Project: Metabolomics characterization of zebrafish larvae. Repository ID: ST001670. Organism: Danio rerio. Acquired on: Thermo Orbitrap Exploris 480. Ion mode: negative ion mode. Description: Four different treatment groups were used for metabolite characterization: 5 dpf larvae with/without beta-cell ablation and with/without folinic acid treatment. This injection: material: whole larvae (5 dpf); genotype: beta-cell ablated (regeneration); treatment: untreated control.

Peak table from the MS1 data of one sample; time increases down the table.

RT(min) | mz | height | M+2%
6.38 | 307.049 | 5.2e4 | -
6.39 | 121.038 | 3.7e5 | -
6.39 | 325.060 | 2.0e5 | -
6.39 | 221.958 | 1.5e5 | -
6.39 | 357.086 | 1.2e5 | -
6.39 | 287.037 | 8.6e4 | -
6.39 | 341.054 | 8.3e4 | -
6.39 | 203.036 | 8.0e4 | -
6.39 | 218.964 | 6.7e4 | -
6.39 | 261.041 | 6.5e4 | -
6.39 | 73.030 | 6.1e4 | -
6.39 | 409.077 | 5.7e4 | -
6.39 | 232.925 | 5.2e4 | -
6.40 | 121.039 | 3.2e5 | -
6.40 | 441.080 | 3.0e5 | 34
6.40 | 189.020 | 1.8e5 | -
6.40 | 281.029 | 8.7e4 | -
6.40 | 304.138 | 7.4e4 | -
6.40 | 121.023 | 6.5e4 | -
6.40 | 120.999 | 5.4e4 | -
6.41 | 231.135 | 3.2e5 | -
6.41 | 297.090 | 2.4e5 | -
6.41 | 235.109 | 7.6e4 | -
6.41 | 121.042 | 6.3e4 | -
6.41 | 283.069 | 6.1e4 | -
6.41 | 296.087 | 5.8e4 | -
6.41 | 309.019 | 4.8e4 | -
6.42 | 201.124 | 3.8e5 | -
6.42 | 95.025 | 1.8e5 | -
6.42 | 319.097 | 1.2e5 | -
6.42 | 194.906 | 1.2e5 | -
6.44 | 203.067 | 3.8e5 | -
6.44 | 280.086 | 2.3e5 | -
6.44 | 240.993 | 1.3e5 | -
6.44 | 223.002 | 1.1e5 | -
6.44 | 173.057 | 1.1e5 | -
6.44 | 239.044 | 6.8e4 | -
6.44 | 212.149 | 5.7e4 | -
6.45 | 134.895 | 4.2e5 | -
6.45 | 223.028 | 1.0e5 | -
6.45 | 135.895 | 5.6e4 | -
6.46 | 757.916 | 4.8e4 | -
6.47 | 187.072 | 4.0e5 | -
6.47 | 300.135 | 1.4e5 | -
6.47 | 134.865 | 1.2e5 | -
6.47 | 271.087 | 8.6e4 | -
6.47 | 136.863 | 5.2e4 | -
6.47 | 180.082 | 5.0e4 | -
6.49 | 196.090 | 2.4e5 | -
6.49 | 132.868 | 1.8e5 | -
6.49 | 211.002 | 6.0e4 | -
6.50 | 174.017 | 5.0e5 | -
6.50 | 313.060 | 4.9e5 | -
6.50 | 290.945 | 4.3e5 | -
6.50 | 276.078 | 4.0e5 | -
6.50 | 346.089 | 4.0e5 | -
6.50 | 142.999 | 3.6e5 | -
6.50 | 99.009 | 2.1e5 | -
6.50 | 115.004 | 2.1e5 | -
6.50 | 295.049 | 2.0e5 | -
6.50 | 274.950 | 1.4e5 | -
6.50 | 244.130 | 9.1e4 | -
6.50 | 236.005 | 6.9e4 | -
6.50 | 312.056 | 5.1e4 | -
6.52 | 93.009 | 5.2e5 | -
6.52 | 281.095 | 4.5e5 | -
6.52 | 123.902 | 1.8e5 | -
6.53 | 228.009 | 7.0e4 | -
6.55 | 254.015 | 2.0e5 | -
6.55 | 169.995 | 1.0e5 | -
6.55 | 280.093 | 6.1e4 | -
6.55 | 202.091 | 5.7e4 | -
6.56 | 133.016 | 2.7e5 | -
6.56 | 271.106 | 1.9e5 | -
6.56 | 226.012 | 1.9e5 | -
6.56 | 151.040 | 1.4e5 | -
6.56 | 376.122 | 1.1e5 | -
6.56 | 217.119 | 8.6e4 | -
6.56 | 125.900 | 8.2e4 | -
6.56 | 758.208 | 7.4e4 | -
6.56 | 294.064 | 6.6e4 | -
6.56 | 196.048 | 5.1e4 | -
6.57 | 160.044 | 1.4e5 | -
6.57 | 218.030 | 1.2e5 | -
6.57 | 301.091 | 6.1e4 | -
6.58 | 502.157 | 5.0e5 | 8
6.58 | 387.113 | 2.9e5 | -
6.58 | 258.071 | 9.7e4 | -
6.60 | 140.986 | 3.0e5 | -
6.60 | 355.162 | 1.5e5 | -
6.60 | 273.942 | 4.8e4 | -
6.61 | 144.923 | 5.6e4 | -
6.62 | 210.088 | 3.2e5 | -
6.62 | 152.124 | 1.2e5 | -
6.62 | 188.972 | 1.1e5 | -
6.62 | 304.034 | 8.6e4 | -
6.62 | 233.093 | 8.5e4 | -
6.62 | 236.953 | 6.7e4 | -
6.62 | 202.965 | 5.0e4 | -
6.63 | 273.109 | 2.7e5 | -
6.64 | 116.929 | 3.4e5 | -
6.64 | 139.026 | 2.7e5 | -
6.64 | 271.070 | 1.1e5 | -
6.64 | 235.046 | 9.1e4 | -
6.64 | 285.086 | 7.8e4 | -
6.64 | 819.384 | 7.3e4 | -
6.64 | 183.029 | 7.0e4 | -
6.64 | 441.100 | 5.1e4 | -
6.65 | 344.040 | 1.1e5 | -
6.65 | 173.057 | 1.1e5 | -
6.65 | 154.026 | 9.1e4 | -
6.65 | 204.080 | 7.2e4 | -
6.66 | 290.020 | 9.1e4 | -
6.66 | 216.114 | 5.8e4 | -
6.68 | 415.123 | 2.4e5 | -
6.68 | 201.004 | 1.7e5 | -
6.68 | 299.071 | 1.6e5 | -
6.68 | 304.066 | 9.3e4 | -
6.68 | 462.151 | 9.2e4 | -
6.68 | 226.115 | 6.4e4 | -
6.68 | 202.044 | 6.3e4 | -
6.69 | 88.004 | 4.1e5 | -
6.69 | 473.165 | 3.9e5 | -
6.69 | 237.076 | 1.5e5 | -
6.69 | 272.056 | 1.4e5 | -
6.69 | 495.147 | 1.2e5 | -
6.69 | 219.015 | 1.1e5 | -
6.69 | 225.058 | 8.4e4 | -
6.69 | 294.038 | 7.7e4 | -
6.69 | 714.191 | 7.6e4 | -
6.69 | 419.118 | 7.3e4 | -
6.69 | 98.079 | 6.9e4 | -
6.69 | 358.119 | 6.0e4 | -
6.69 | 114.020 | 5.4e4 | -
6.69 | 390.144 | 4.8e4 | -
6.70 | 243.068 | 2.1e5 | -
6.70 | 159.066 | 2.0e5 | -
6.70 | 232.059 | 1.6e5 | -
6.70 | 173.082 | 1.3e5 | -
6.70 | 91.004 | 1.3e5 | -
6.70 | 386.121 | 8.2e4 | -
6.70 | 485.069 | 4.9e4 | -
6.71 | 147.045 | 4.5e5 | -
6.71 | 172.070 | 2.4e5 | -
6.71 | 146.046 | 1.7e5 | -
6.71 | 152.060 | 1.1e5 | -
6.71 | 190.081 | 1.1e5 | -
6.71 | 318.082 | 7.0e4 | -
6.71 | 165.068 | 6.3e4 | -
6.71 | 417.139 | 5.0e4 | -
6.72 | 88.004 | 4.3e5 | -
6.72 | 174.099 | 1.8e5 | -
6.72 | 195.992 | 1.1e5 | -
6.72 | 246.075 | 8.9e4 | -
6.72 | 351.132 | 7.5e4 | -
6.72 | 423.140 | 6.5e4 | -
6.72 | 192.067 | 5.7e4 | -
6.72 | 314.019 | 5.3e4 | -
6.73 | 93.009 | 3.1e5 | -
6.73 | 517.205 | 1.9e5 | -
6.73 | 301.098 | 1.8e5 | -
6.73 | 302.107 | 6.3e4 | -
6.73 | 248.060 | 5.6e4 | -
6.74 | 101.024 | 3.7e5 | -
6.74 | 194.906 | 2.1e5 | -
6.74 | 260.060 | 1.6e5 | -
6.74 | 169.081 | 1.5e5 | -
6.74 | 254.100 | 1.5e5 | -
6.74 | 502.157 | 1.1e5 | -
6.74 | 100.934 | 9.0e4 | -
6.74 | 157.014 | 8.4e4 | -
6.74 | 215.067 | 7.3e4 | -
6.74 | 196.994 | 6.8e4 | -
6.74 | 338.037 | 5.5e4 | -
6.74 | 343.123 | 5.2e4 | -
6.75 | 128.035 | 5.0e5 | -
6.75 | 108.029 | 1.9e5 | -
6.75 | 178.053 | 1.2e5 | -
6.75 | 317.092 | 6.5e4 | -
6.77 | 116.929 | 3.8e5 | -
6.77 | 242.078 | 2.0e5 | -
6.77 | 171.066 | 1.3e5 | -
6.77 | 208.935 | 1.2e5 | -
6.77 | 171.030 | 8.6e4 | -
6.77 | 328.188 | 6.1e4 | -
6.78 | 93.009 | 3.4e5 | -
6.78 | 172.958 | 1.6e5 | -
6.78 | 268.122 | 1.4e5 | -
6.78 | 297.090 | 1.3e5 | -
6.78 | 317.148 | 1.2e5 | -
6.78 | 271.052 | 8.9e4 | -
6.78 | 195.075 | 8.1e4 | -
6.78 | 404.107 | 6.5e4 | -
6.78 | 242.034 | 5.3e4 | -
6.78 | 279.075 | 5.2e4 | -
6.78 | 305.081 | 4.9e4 | -
6.78 | 250.112 | 4.9e4 | -
6.78 | 210.932 | 4.9e4 | -
6.79 | 226.075 | 5.4e5 | -
6.79 | 269.055 | 3.0e5 | -
6.79 | 283.164 | 2.9e5 | -
6.79 | 212.090 | 2.7e5 | -
6.79 | 227.140 | 2.2e5 | -
6.79 | 346.066 | 2.0e5 | -
6.79 | 158.082 | 1.8e5 | -
6.79 | 137.104 | 1.5e5 | -
6.79 | 233.078 | 1.3e5 | -
6.79 | 149.028 | 1.0e5 | -
6.79 | 274.061 | 8.3e4 | -
6.79 | 224.023 | 8.3e4 | -
6.79 | 305.045 | 7.0e4 | -
6.79 | 202.066 | 6.6e4 | -
6.79 | 324.059 | 5.5e4 | -
6.79 | 296.074 | 5.1e4 | -
6.79 | 359.150 | 5.1e4 | -
6.80 | 152.986 | 3.1e5 | -
6.80 | 280.086 | 4.8e4 | -
6.81 | 313.043 | 3.2e5 | -
6.81 | 282.941 | 2.8e5 | -
6.81 | 318.059 | 1.4e5 | -
6.81 | 187.072 | 1.0e5 | -
6.81 | 320.098 | 8.9e4 | -
6.81 | 254.090 | 8.7e4 | -
6.81 | 166.995 | 5.3e4 | -
6.81 | 194.013 | 5.1e4 | -
6.81 | 264.931 | 5.0e4 | -
6.82 | 179.038 | 1.6e5 | -
6.82 | 364.092 | 8.6e4 | -
6.82 | 288.076 | 8.0e4 | -
6.82 | 353.056 | 5.5e4 | -
6.83 | 183.016 | 1.6e5 | -
6.83 | 333.034 | 7.6e4 | -
6.84 | 357.031 | 4.0e5 | -
6.84 | 168.018 | 3.6e5 | -
6.84 | 426.109 | 2.5e5 | -
6.84 | 266.946 | 1.7e5 | -
6.84 | 166.003 | 1.5e5 | -
6.84 | 334.042 | 1.4e5 | -
6.84 | 122.000 | 1.3e5 | -
6.84 | 124.015 | 7.8e4 | -
6.84 | 411.127 | 5.6e4 | -
6.84 | 355.016 | 5.1e4 | -
6.86 | 381.124 | 1.0e5 | -
6.86 | 249.024 | 7.5e4 | -
6.86 | 359.048 | 7.1e4 | -
6.86 | 235.009 | 6.1e4 | -
6.86 | 376.122 | 5.1e4 | -
6.86 | 529.256 | 5.0e4 | -
6.86 | 194.997 | 4.9e4 | -
6.87 | 424.122 | 8.9e4 | -
6.87 | 202.091 | 7.1e4 | -
6.88 | 217.119 | 8.1e4 | -
6.89 | 286.097 | 7.8e4 | -
6.89 | 149.045 | 6.5e4 | -
6.89 | 425.059 | 6.1e4 | -
6.89 | 130.095 | 5.8e4 | -
6.89 | 450.112 | 5.7e4 | -
6.89 | 455.129 | 5.4e4 | -
6.90 | 105.019 | 1.6e5 | -
6.90 | 187.109 | 1.4e5 | -
6.90 | 179.030 | 1.2e5 | -
6.90 | 289.061 | 1.0e5 | -
6.90 | 208.986 | 9.8e4 | -
6.90 | 473.262 | 9.5e4 | -
6.90 | 311.043 | 7.5e4 | -
6.90 | 313.060 | 7.5e4 | -
6.90 | 197.130 | 5.7e4 | -
6.91 | 76.040 | 4.4e5 | -
6.91 | 210.089 | 2.6e5 | -
6.91 | 369.069 | 1.8e5 | -
6.91 | 123.037 | 1.2e5 | -
6.91 | 220.958 | 1.2e5 | -
6.91 | 521.747 | 7.7e4 | -
6.91 | 459.246 | 5.2e4 | -
6.92 | 117.019 | 4.8e5 | 29
6.92 | 103.022 | 1.3e5 | -
6.92 | 388.100 | 8.2e4 | -
6.94 | 164.058 | 5.4e5 | -
6.94 | 295.998 | 4.8e5 | -
6.94 | 333.117 | 3.4e5 | -
6.94 | 317.073 | 2.5e5 | -
6.94 | 110.072 | 1.8e5 | -
6.94 | 386.083 | 1.4e5 | -
6.94 | 340.095 | 1.2e5 | -
6.94 | 375.118 | 9.2e4 | -
6.94 | 349.149 | 8.0e4 | -
6.94 | 187.010 | 7.3e4 | -
6.95 | 429.235 | 2.9e5 | -
6.95 | 496.228 | 1.2e5 | -
6.95 | 420.102 | 1.0e5 | -
6.95 | 643.089 | 7.1e4 | -
6.95 | 372.214 | 6.8e4 | -
6.95 | 572.273 | 6.2e4 | -
6.95 | 235.100 | 6.0e4 | -
6.96 | 253.111 | 1.4e5 | -
6.96 | 471.135 | 1.1e5 | -
6.96 | 431.109 | 9.5e4 | -
6.96 | 175.063 | 8.6e4 | -
6.96 | 160.038 | 8.1e4 | -
6.97 | 415.135 | 5.4e5 | -
6.97 | 152.083 | 5.0e5 | -
6.97 | 449.154 | 3.9e5 | -
6.97 | 110.072 | 2.7e5 | -
6.97 | 208.048 | 1.9e5 | -
6.97 | 278.076 | 1.9e5 | -
6.97 | 242.078 | 1.9e5 | -
6.97 | 332.110 | 1.8e5 | -
6.97 | 318.113 | 1.7e5 | -
6.97 | 145.051 | 1.7e5 | -
6.97 | 208.077 | 1.7e5 | -
6.97 | 264.060 | 1.5e5 | -
6.97 | 259.068 | 8.3e4 | -
6.97 | 294.050 | 6.4e4 | -
6.97 | 354.062 | 6.0e4 | -
6.98 | 236.079 | 4.7e5 | -
6.98 | 206.032 | 2.3e5 | -
6.98 | 151.061 | 8.2e4 | -
6.98 | 166.073 | 5.3e4 | -
6.99 | 115.004 | 2.6e5 | -
6.99 | 162.042 | 2.5e5 | -
6.99 | 146.035 | 6.3e4 | -
6.99 | 192.053 | 6.0e4 | -
6.99 | 172.070 | 5.3e4 | -
6.99 | 176.039 | 5.0e4 | -
7.00 | 201.125 | 1.6e5 | -
7.00 | 119.017 | 1.4e5 | -
7.00 | 176.058 | 1.3e5 | -
7.00 | 251.064 | 1.2e5 | -
7.00 | 100.040 | 1.1e5 | -
7.00 | 265.965 | 7.9e4 | -
7.00 | 244.031 | 5.1e4 | -
7.00 | 156.001 | 4.9e4 | -
7.01 | 201.040 | 3.8e5 | -
7.01 | 99.009 | 3.2e5 | -
7.01 | 127.001 | 3.0e5 | -
7.01 | 154.058 | 2.6e5 | -
7.01 | 139.043 | 1.1e5 | -
7.03 | 265.123 | 1.6e5 | -
7.03 | 285.059 | 1.1e5 | -
7.03 | 159.030 | 5.6e4 | -
7.03 | 150.067 | 5.0e4 | -
7.04 | 162.077 | 4.9e5 | -
7.04 | 203.046 | 4.5e5 | -
7.04 | 150.031 | 3.3e5 | -
7.04 | 141.017 | 3.3e5 | -
7.04 | 339.093 | 1.4e5 | -
7.04 | 182.085 | 1.2e5 | -
7.04 | 371.084 | 1.1e5 | -
7.04 | 429.101 | 9.3e4 | -
7.04 | 102.056 | 8.4e4 | -
7.04 | 143.071 | 6.7e4 | -
7.04 | 141.056 | 5.5e4 | -
7.05 | 159.077 | 3.1e5 | -
7.05 | 110.985 | 1.7e5 | -
7.05 | 124.002 | 1.5e5 | -
7.05 | 103.004 | 1.5e5 | -
7.05 | 201.026 | 1.4e5 | -
7.05 | 317.049 | 6.5e4 | -
7.05 | 485.069 | 5.7e4 | -
7.06 | 414.109 | 2.7e5 | -
7.06 | 184.010 | 1.8e5 | -
7.06 | 422.118 | 1.6e5 | -
7.06 | 97.030 | 8.7e4 | -
7.06 | 358.114 | 8.5e4 | -
7.07 | 217.003 | 4.4e5 | -
7.07 | 178.051 | 1.5e5 | -
7.07 | 282.005 | 1.3e5 | -
7.07 | 347.079 | 1.3e5 | -
7.07 | 298.093 | 1.0e5 | -
7.07 | 213.071 | 7.6e4 | -
7.07 | 342.167 | 7.2e4 | -
7.07 | 109.030 | 6.5e4 | -
7.07 | 140.012 | 5.5e4 | -
7.08 | 293.114 | 2.2e5 | -
7.08 | 165.040 | 1.9e5 | -
7.08 | 245.078 | 1.3e5 | -
7.08 | 235.046 | 1.0e5 | -
7.08 | 304.034 | 8.3e4 | -
7.08 | 178.062 | 6.2e4 | -
7.08 | 136.033 | 6.2e4 | -
7.09 | 237.091 | 5.0e5 | -
7.09 | 155.035 | 2.9e5 | -
7.09 | 255.113 | 2.9e5 | -
7.09 | 399.129 | 2.0e5 | -
7.09 | 110.073 | 1.8e5 | -
7.09 | 302.982 | 1.6e5 | -
7.09 | 153.019 | 1.5e5 | -
7.09 | 407.119 | 1.5e5 | -
7.09 | 406.112 | 1.2e5 | -
7.09 | 180.006 | 9.0e4 | -
7.09 | 254.110 | 8.4e4 | -
7.09 | 229.053 | 7.8e4 | -
7.09 | 90.019 | 7.5e4 | -
7.09 | 95.014 | 6.0e4 | -
7.11 | 214.075 | 5.4e5 | -
7.11 | 383.122 | 4.5e5 | -
7.11 | 295.998 | 3.2e5 | -
7.11 | 262.070 | 2.4e5 | -
7.11 | 190.094 | 2.3e5 | -
7.11 | 75.009 | 1.7e5 | -
